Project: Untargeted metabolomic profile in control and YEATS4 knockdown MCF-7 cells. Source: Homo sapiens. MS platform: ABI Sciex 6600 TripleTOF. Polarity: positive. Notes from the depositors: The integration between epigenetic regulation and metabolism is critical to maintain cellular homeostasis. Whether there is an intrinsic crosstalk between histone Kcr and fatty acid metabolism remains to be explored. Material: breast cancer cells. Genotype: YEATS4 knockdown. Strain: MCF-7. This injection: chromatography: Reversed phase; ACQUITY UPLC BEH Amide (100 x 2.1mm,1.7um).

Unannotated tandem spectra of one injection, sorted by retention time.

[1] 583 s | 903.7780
Ion m/z, height %
90.955, 40.0
154.122, 20.0
166.842, 20.0
176.120, 20.0
179.181, 20.0
191.084, 20.0
542.930, 40.0
603.577, 60.0
604.558, 100.0
730.945, 40.0

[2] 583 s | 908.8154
Ion m/z, height %
54.976, 66.6
238.971, 66.6
281.036, 66.6
351.375, 66.6
441.348, 66.6
603.543, 66.6
626.443, 66.6
812.853, 66.6
891.536, 66.6
903.802, 100.0

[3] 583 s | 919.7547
Ion m/z, height %
117.959, 16.1
221.087, 16.1
248.161, 16.1
294.758, 8.0
406.366, 16.1
573.613, 16.1
583.684, 16.1
901.821, 16.1
908.836, 16.1
919.749, 100.0

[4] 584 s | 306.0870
Ion m/z, height %
49.898, 33.3
55.946, 33.3
57.895, 33.3
73.067, 100.0
76.039, 66.7
84.050, 66.7
130.051, 100.0
131.050, 66.7
177.039, 66.7
296.099, 66.7

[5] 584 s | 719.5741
Ion m/z, height %
45.982, 100.0
161.082, 50.0
183.187, 50.0
190.215, 50.0
194.241, 50.0
198.940, 50.0
225.046, 50.0
227.093, 50.0
476.918, 100.0
539.609, 100.0

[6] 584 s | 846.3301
Ion m/z, height %
221.089, 100.0
223.199, 33.3
225.839, 33.3
226.778, 33.3
236.142, 33.3
239.104, 33.3
246.058, 33.3
295.121, 66.7
417.249, 66.7
829.724, 66.7

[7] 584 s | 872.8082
Ion m/z, height %
76.985, 100.0
121.875, 100.0
292.084, 100.0
575.534, 100.0
599.531, 100.0
776.800, 100.0
794.760, 100.0
797.068, 100.0
818.702, 100.0
854.783, 100.0

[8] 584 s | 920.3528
Ion m/z, height %
221.096, 50.0
226.935, 25.0
276.844, 50.0
295.121, 50.0
369.126, 50.0
369.831, 50.0
457.538, 50.0
647.096, 50.0
819.329, 50.0
920.359, 100.0

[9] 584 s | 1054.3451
Ion m/z, height %
163.105, 20.0
178.095, 20.0
178.863, 20.0
192.079, 20.0
355.084, 40.0
503.132, 40.0
788.761, 40.0
936.628, 40.0
1037.299, 40.0
1054.351, 100.0

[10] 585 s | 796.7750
Ion m/z, height %
129.077, 66.7
319.989, 66.7
371.742, 66.7
483.314, 66.7
509.469, 100.0
523.499, 100.0
537.521, 100.0
551.528, 66.7
683.098, 66.7
688.213, 66.7

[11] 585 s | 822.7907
Ion m/z, height %
111.926, 50.0
485.086, 50.0
523.499, 75.0
526.897, 50.0
549.506, 75.0
551.538, 100.0
563.520, 50.0
577.551, 75.0
651.519, 50.0
822.800, 50.0

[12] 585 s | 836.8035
Ion m/z, height %
317.104, 66.7
537.518, 66.7
563.523, 100.0
565.544, 66.7
577.531, 66.7
634.790, 66.7
722.814, 66.7
733.645, 66.7
800.794, 66.7
836.795, 100.0
